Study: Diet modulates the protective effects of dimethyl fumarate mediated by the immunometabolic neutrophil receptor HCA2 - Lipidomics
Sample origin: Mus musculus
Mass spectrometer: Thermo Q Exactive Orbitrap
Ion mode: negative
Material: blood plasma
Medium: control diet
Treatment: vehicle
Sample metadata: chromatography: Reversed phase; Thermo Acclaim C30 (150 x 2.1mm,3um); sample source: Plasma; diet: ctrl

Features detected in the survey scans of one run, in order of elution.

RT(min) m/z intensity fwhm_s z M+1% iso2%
21.42 670.902 6.1e4 14 - - -
21.42 565.126 5.0e4 11 - - -
21.52 1365.974 4.4e4 162 1 29 -
21.52 1465.968 4.1e4 114 1 32 -
21.66 677.682 4.4e4 58 1 58 -
21.66 1126.955 4.2e4 22 1 39 -
21.70 520.911 6.9e5 14 1 9 4
21.70 534.926 2.7e5 14 1 11 5
21.70 578.870 2.2e5 11 1 10 34
21.70 325.185 1.8e5 378 - - -
21.70 1554.227 1.5e5 14 1 114 65
21.70 311.169 1.1e5 382 - - -
21.70 339.200 1.1e5 393 - - -
21.70 497.139 8.7e4 14 1 18 -
21.70 378.154 8.4e4 14 - - -
21.70 429.151 6.8e4 17 1 25 -
21.70 633.114 6.7e4 14 1 35 -
21.70 1053.887 6.6e4 14 1 71 30
21.70 379.157 4.0e4 14 - - -
21.75 656.887 6.5e5 9 1 11 -
21.75 724.874 4.6e5 9 1 12 -
21.75 602.914 4.0e5 14 1 11 4
21.75 792.862 2.9e5 11 1 12 -
21.75 670.902 2.9e5 9 1 14 -
21.75 738.890 2.6e5 11 1 11 -
21.75 646.858 2.1e5 9 - - -
21.75 806.877 1.8e5 11 - - -
21.75 714.845 1.8e5 9 - - -
21.75 510.882 1.8e5 14 - - -
21.75 860.850 1.8e5 11 1 11 -
21.75 782.833 1.3e5 9 - - -
21.75 928.837 1.2e5 11 1 20 -
21.75 384.936 1.1e5 14 - - -
21.75 874.866 1.1e5 11 1 18 -
21.75 316.948 1.0e5 14 - - -
21.75 605.889 1.0e5 9 - - -
21.75 728.861 9.2e4 9 - - -
21.75 942.853 8.9e4 11 - - -
21.75 592.885 8.8e4 14 - - -
21.75 565.126 8.6e4 14 1 22 -
21.75 660.873 8.4e4 11 - - -
21.75 850.821 8.2e4 11 - - -
21.75 796.848 8.0e4 11 - - -
21.75 537.901 7.7e4 9 - - -
21.75 996.825 7.6e4 11 - - -
21.75 648.855 7.3e4 9 - - -
21.75 1010.841 6.9e4 11 - - -
21.75 630.887 6.8e4 14 - - -
21.75 524.898 6.6e4 14 - - -
21.75 701.102 6.5e4 11 - - -
21.75 616.930 6.4e4 14 - - -
21.75 684.918 6.4e4 9 - - -
21.75 512.879 6.4e4 11 - - -
21.75 716.843 6.4e4 14 - - -
21.75 918.808 5.9e4 11 - - -
21.75 1064.812 5.5e4 11 - - -
21.75 548.942 5.5e4 14 - - -
21.75 769.090 5.4e4 17 - - -
21.75 564.937 5.0e4 14 - - -
21.75 837.077 5.0e4 9 - - -
21.75 698.874 5.0e4 14 - - -
21.75 752.905 4.9e4 11 - - -
21.75 820.892 4.6e4 17 - - -
21.75 632.925 4.5e4 9 - - -
21.75 986.796 4.5e4 11 - - -
21.75 1078.828 4.3e4 11 - - -
21.75 864.837 4.3e4 14 - - -
22.03 326.188 4.0e4 385 - - -
22.07 578.871 3.3e5 241 1 9 29
22.07 510.883 2.1e5 222 1 8 30
22.07 592.887 1.1e5 166 - - -
22.07 633.115 9.8e4 255 - - -
22.07 497.140 8.9e4 263 1 24 -
22.07 769.090 7.8e4 413 - - -
22.07 524.898 6.5e4 176 - - -
22.07 378.154 6.5e4 32 - - -
22.07 568.842 6.0e4 37 - - -
22.07 442.895 5.6e4 46 - - -
22.07 311.202 5.5e4 150 - - -
22.07 619.905 4.8e4 307 - - -
22.12 646.859 3.3e5 267 1 9 31
22.12 714.846 3.0e5 265 1 11 35
22.12 728.862 1.4e5 201 - - -
22.12 796.850 1.3e5 228 - - -
22.12 605.890 1.3e5 413 1 13 -
22.12 673.878 1.2e5 376 1 24 -
22.12 537.902 1.2e5 265 - - -
22.12 660.874 1.1e5 274 - - -
22.12 741.865 9.4e4 353 1 38 -
22.12 565.127 8.8e4 262 1 26 -
22.12 784.831 8.3e4 255 - - -
22.12 630.888 8.2e4 134 - - -
22.12 834.852 7.5e4 40 - - -
22.12 698.875 7.5e4 126 - - -
22.12 701.103 7.5e4 273 - - -
22.12 877.841 6.8e4 111 - - -
22.12 905.066 6.7e4 263 - - -
22.12 636.831 6.3e4 29 - - -
22.12 632.926 6.0e4 233 - - -
22.12 704.820 5.7e4 43 - - -
22.12 973.055 5.7e4 189 1 33 -
22.12 794.864 5.3e4 278 - - -
22.12 730.860 5.3e4 96 - - -
22.12 768.902 5.3e4 153 - - -
22.12 564.938 5.2e4 169 - - -
22.12 700.914 5.2e4 258 - - -
22.12 780.879 5.0e4 150 - - -
22.12 772.807 5.0e4 34 - - -
22.12 687.894 4.9e4 201 - - -
22.12 836.891 4.5e4 51 - - -
22.12 595.861 4.5e4 33 - - -
22.12 866.837 4.4e4 170 - - -
22.12 712.892 4.3e4 93 - - -
22.12 798.847 4.3e4 203 - - -
22.12 850.904 4.3e4 266 - - -
22.12 706.817 4.2e4 35 - - -
22.12 916.856 4.1e4 29 - - -
22.18 945.828 6.5e4 218 - - -
22.18 920.806 5.4e4 237 - - -
22.27 1068.798 7.0e4 279 - - -
22.27 840.795 4.6e4 34 - - -
22.27 908.784 4.4e4 34 - - -
22.27 904.880 4.2e4 34 - - -
22.27 823.869 4.1e4 452 - - -
22.31 782.834 2.5e5 265 1 15 -
22.31 850.822 1.9e5 239 1 15 34
22.31 918.810 1.7e5 232 - - -
22.31 864.838 1.3e5 203 1 18 -
22.31 986.796 1.3e5 279 1 28 36
22.31 932.826 1.1e5 247 1 21 -
22.31 1000.813 9.4e4 232 1 23 37
22.31 686.428 9.1e4 17 - - -
22.31 1054.783 8.6e4 323 - - -
22.31 809.853 8.1e4 291 - - -
22.31 861.857 7.5e4 292 - - -
22.31 766.862 7.4e4 150 - - -
22.31 837.078 7.3e4 286 - - -
22.31 714.459 6.5e4 17 1 50 -
22.31 648.368 6.3e4 17 1 46 -
22.31 1122.769 5.8e4 482 - - -
22.31 929.845 5.7e4 281 - - -
22.31 732.462 5.7e4 25 1 55 -
22.31 902.840 5.5e4 43 - - -
22.31 1013.817 5.2e4 66 1 70 -
22.31 816.556 5.2e4 18 1 64 55
22.31 666.369 4.8e4 14 1 50 78
22.31 705.433 4.8e4 25 - - -
22.31 658.396 4.8e4 17 - - -
22.31 755.881 4.6e4 409 - - -
22.31 970.828 4.5e4 46 - - -
22.31 678.397 4.3e4 20 - - -
22.31 918.891 4.1e4 107 - - -
22.36 848.868 4.4e4 68 - - -
22.36 946.840 4.3e4 47 - - -
22.44 844.587 5.4e4 25 - - -
23.01 459.328 6.5e4 445 - - -
23.29 714.929 4.0e4 244 - - -
23.51 782.915 4.6e4 274 - - -
23.61 1081.804 4.0e4 194 - - -
23.73 690.883 4.8e4 222 - - -
23.86 758.870 6.4e4 252 - - -
23.91 765.877 5.5e4 99 - - -
23.96 1136.787 5.2e4 282 1 46 -
23.99 1204.774 4.8e4 246 - - -
24.15 962.835 4.3e4 275 - - -
24.44 826.858 5.5e4 241 - - -
24.55 1154.930 4.0e4 122 - - -
24.58 875.873 4.6e4 301 - - -
24.58 1190.756 4.5e4 207 - - -
24.63 1136.926 4.7e4 225 - - -
24.71 894.846 4.7e4 57 - - -
24.73 901.853 5.1e4 120 - - -
24.73 760.863 4.0e4 51 - - -
24.82 1249.049 4.0e4 136 - - -
24.91 969.840 4.2e4 117 - - -
25.11 998.821 4.1e4 217 - - -
25.13 772.886 4.1e4 193 - - -
25.20 997.831 4.8e4 618 - - -
25.32 1137.929 4.4e4 135 - - -
25.32 1221.019 4.2e4 243 - - -
25.32 1193.992 4.1e4 182 - - -
25.36 833.865 5.0e4 172 - - -
25.76 1165.959 4.1e4 264 1 50 -
25.83 731.883 4.6e4 17 - - -
26.46 1164.959 4.6e4 262 - - -
26.78 1065.817 4.7e4 282 - - -
27.42 634.889 4.1e4 45 - - -
27.55 1192.988 4.7e4 58 - - -
29.03 667.372 4.0e4 16 - - -
31.19 640.334 4.5e4 50 - - -
31.51 725.853 4.9e4 489 - - -
32.68 694.400 6.1e4 531 - - -
33.19 690.449 5.7e4 370 - - -
33.19 701.482 4.6e4 36 - - -
33.19 502.845 4.6e4 117 - - -
33.39 997.831 4.4e4 54 - - -
33.71 798.552 7.5e4 519 - - -
34.19 793.840 4.3e4 98 - - -
34.57 676.397 3.1e5 469 1 36 35
34.57 686.426 2.5e5 519 1 48 12
34.57 704.429 2.0e5 457 - - -
34.57 714.458 1.9e5 534 1 47 16
34.57 648.366 1.8e5 269 1 39 34
34.57 571.851 1.7e5 12 1 23 -
34.57 352.854 1.7e5 51 - - -
34.57 742.489 1.5e5 372 1 45 -
34.57 658.395 1.5e5 315 1 43 -
34.57 366.869 1.4e5 35 - - -
34.57 732.460 1.3e5 400 1 51 39
34.57 557.835 1.3e5 11 - - -
34.57 420.842 1.2e5 78 - - -
34.57 585.866 1.1e5 12 - - -
34.57 438.099 1.0e5 538 - - -
34.57 770.520 9.9e4 186 - - -
34.57 760.491 9.8e4 534 1 53 45
34.57 700.478 9.3e4 394 - - -
34.57 706.427 8.1e4 248 1 41 -
34.57 434.857 8.0e4 29 - - -
34.57 666.369 7.9e4 609 - - -
34.57 643.852 7.7e4 500 - - -
34.57 428.070 7.6e4 358 - - -
34.57 366.906 7.4e4 35 - - -
34.57 514.801 7.3e4 309 - - -
34.57 500.785 6.8e4 286 - - -
34.57 728.510 6.3e4 493 - - -
34.57 816.554 6.1e4 137 - - -
34.57 826.584 5.6e4 447 1 56 -
34.57 670.732 5.6e4 18 - - -
34.57 624.805 5.6e4 188 - - -
34.57 657.867 5.6e4 540 - - -
34.57 551.786 5.4e4 26 - - -
34.57 668.366 5.4e4 501 1 39 -
34.57 553.840 5.4e4 16 - - -
34.57 567.856 5.2e4 55 - - -
34.57 638.337 5.2e4 83 1 42 -
34.57 483.797 5.1e4 12 - - -
34.57 488.829 5.0e4 154 - - -
34.57 537.770 4.8e4 16 - - -
34.57 674.726 4.4e4 93 - - -
34.57 789.526 4.4e4 43 - - -
34.57 844.586 4.3e4 64 - - -
34.57 718.481 4.3e4 211 1 54 -
34.59 700.443 5.4e4 367 1 56 -
34.59 672.446 4.9e4 227 1 51 -
35.26 910.772 4.0e4 363 - - -
35.28 779.827 6.2e4 612 - - -
35.33 756.541 4.5e4 97 - - -
35.75 997.829 4.0e4 93 - - -
36.25 619.773 5.5e4 143 - - -
36.32 605.757 5.0e4 68 - - -
36.32 589.880 4.8e4 429 - - -
36.32 507.876 4.6e4 53 - - -
36.32 684.748 4.4e4 61 - - -
36.32 687.761 4.3e4 27 - - -
36.32 673.745 4.2e4 14 - - -
36.32 672.412 4.1e4 53 - - -
36.32 569.855 4.0e4 35 - - -
36.57 788.523 7.3e4 247 - - -
36.57 638.822 5.2e4 230 - - -
36.57 771.523 5.2e4 435 - - -
36.59 705.432 8.4e4 312 - - -
36.59 728.474 5.7e4 293 - - -
36.59 799.555 4.2e4 12 - - -
36.59 662.418 4.1e4 8 - - -
36.71 670.902 7.0e5 10 1 12 -
36.71 602.914 7.0e5 14 1 15 -
36.71 1132.797 6.7e5 9 1 23 -
36.71 874.864 6.6e5 9 1 14 -
36.71 806.876 6.6e5 9 1 15 -
36.71 1010.840 6.4e5 9 1 17 -
36.71 942.852 6.0e5 9 1 16 -
36.71 1078.827 5.3e5 9 1 20 -
36.71 534.926 5.1e5 10 - - -
36.71 452.923 5.0e5 9 1 8 -
36.71 1268.771 4.4e5 9 1 24 -
36.71 1146.815 4.3e5 9 1 21 -
36.71 1200.785 4.0e5 9 1 24 -
36.71 1214.802 3.6e5 9 - - -
36.71 1336.759 3.5e5 9 1 27 10
36.71 1350.775 3.3e5 9 - - -
36.71 1282.788 3.2e5 9 1 23 -
36.71 758.867 3.1e5 9 - - -
36.71 1037.825 3.1e5 10 - - -
36.71 1139.804 3.0e5 9 - - -
36.71 969.837 3.0e5 9 - - -
36.71 1173.797 2.8e5 8 - - -
36.71 1418.764 2.8e5 10 - - -
36.71 1105.813 2.8e5 10 - - -
36.71 1030.817 2.8e5 9 - - -
36.71 1071.818 2.8e5 9 - - -
36.71 962.830 2.7e5 9 - - -
36.71 765.875 2.6e5 9 - - -
36.71 1044.833 2.6e5 10 - - -
36.71 826.854 2.5e5 10 - - -
36.71 935.845 2.4e5 10 - - -
36.71 1003.831 2.4e5 10 - - -
36.71 901.851 2.4e5 9 - - -
36.71 1098.805 2.3e5 10 - - -
36.71 1275.779 2.3e5 10 - - -
36.71 384.935 2.1e5 9 - - -
36.71 894.842 2.0e5 9 - - -
36.71 867.856 2.0e5 9 - - -
36.71 1404.747 2.0e5 9 1 52 -
36.71 1112.821 2.0e5 9 - - -
36.71 799.868 1.9e5 9 - - -
36.71 1166.790 1.9e5 9 - - -
36.71 1472.734 1.9e5 9 - - -
36.71 833.862 1.8e5 9 - - -
36.71 1486.750 1.8e5 9 - - -
36.71 1540.721 1.8e5 12 - - -
36.71 690.879 1.7e5 9 - - -
36.71 1309.771 1.7e5 8 1 48 -
36.71 956.869 1.7e5 9 - - -
36.71 684.917 1.6e5 9 - - -
36.71 976.847 1.5e5 12 - - -
36.71 731.881 1.5e5 9 - - -
36.71 466.938 1.4e5 13 - - -
36.71 316.948 1.4e5 19 - - -
36.71 752.904 1.4e5 10 - - -
36.71 997.323 1.3e5 12 2 144 -
36.71 970.338 1.3e5 10 - - -
36.71 908.858 1.3e5 9 - - -
36.71 697.887 1.3e5 9 - - -
36.71 1269.270 1.2e5 9 2 86 -
36.71 888.881 1.2e5 14 - - -
36.71 1384.769 1.2e5 8 - - -
36.71 820.893 1.2e5 35 - - -
36.71 616.930 1.1e5 28 - - -
36.71 1099.303 1.1e5 8 - - -
36.71 840.871 1.1e5 9 - - -
36.71 532.020 1.1e5 13 1 23 -
36.71 383.982 1.1e5 12 - - -
36.71 1024.855 1.0e5 9 - - -
36.71 895.342 1.0e5 7 - - -
36.71 458.001 9.0e4 13 - - -
36.71 772.882 8.3e4 10 - - -
36.71 1296.802 7.6e4 9 - - -
36.71 1092.844 7.5e4 13 - - -
36.71 1174.298 7.4e4 9 2 125 -
36.71 548.942 7.1e4 13 - - -
36.71 1160.831 7.1e4 13 - - -
36.71 1228.817 6.8e4 9 - - -
36.71 861.348 6.5e4 14 - - -
36.71 1391.770 6.4e4 10 - - -
36.71 793.361 5.8e4 8 - - -
36.71 1488.736 5.1e4 12 - - -
36.71 1340.751 4.6e4 14 - - -
36.71 398.951 4.4e4 10 - - -
36.78 970.828 6.5e4 16 - - -
36.78 1170.775 5.7e4 9 - - -
36.78 1052.828 5.4e4 12 - - -
36.78 848.866 5.0e4 16 - - -
36.78 672.861 4.4e4 12 - - -
36.78 668.843 4.1e4 58 - - -
36.81 762.851 2.2e5 5 - - -
36.81 694.863 2.1e5 5 - - -
36.81 626.876 2.1e5 5 - - -
36.81 830.838 2.0e5 6 1 19 -
36.81 558.888 1.5e5 6 - - -
36.81 966.815 1.4e5 5 - - -
36.81 1034.801 9.9e4 12 - - -
36.81 912.842 9.5e4 5 - - -
36.81 630.887 9.0e4 18 - - -
36.81 560.904 7.0e4 9 - - -
36.81 782.915 6.6e4 13 - - -
36.81 850.902 5.3e4 13 - - -
36.81 1048.817 4.5e4 5 - - -
36.81 918.891 4.4e4 12 - - -
36.85 698.875 1.1e5 18 - - -
36.85 766.862 8.2e4 18 - - -
36.88 683.935 4.3e4 15 - - -
36.90 483.798 1.3e5 10 - - -
36.90 469.782 1.2e5 10 - - -
36.90 366.870 6.7e4 10 - - -
36.90 498.785 5.1e4 13 - - -
36.90 512.801 4.0e4 13 - - -
36.97 650.872 4.4e4 18 - - -
37.65 469.783 1.1e5 11 - - -
37.65 483.799 9.4e4 10 - - -
37.65 352.855 4.6e4 11 - - -
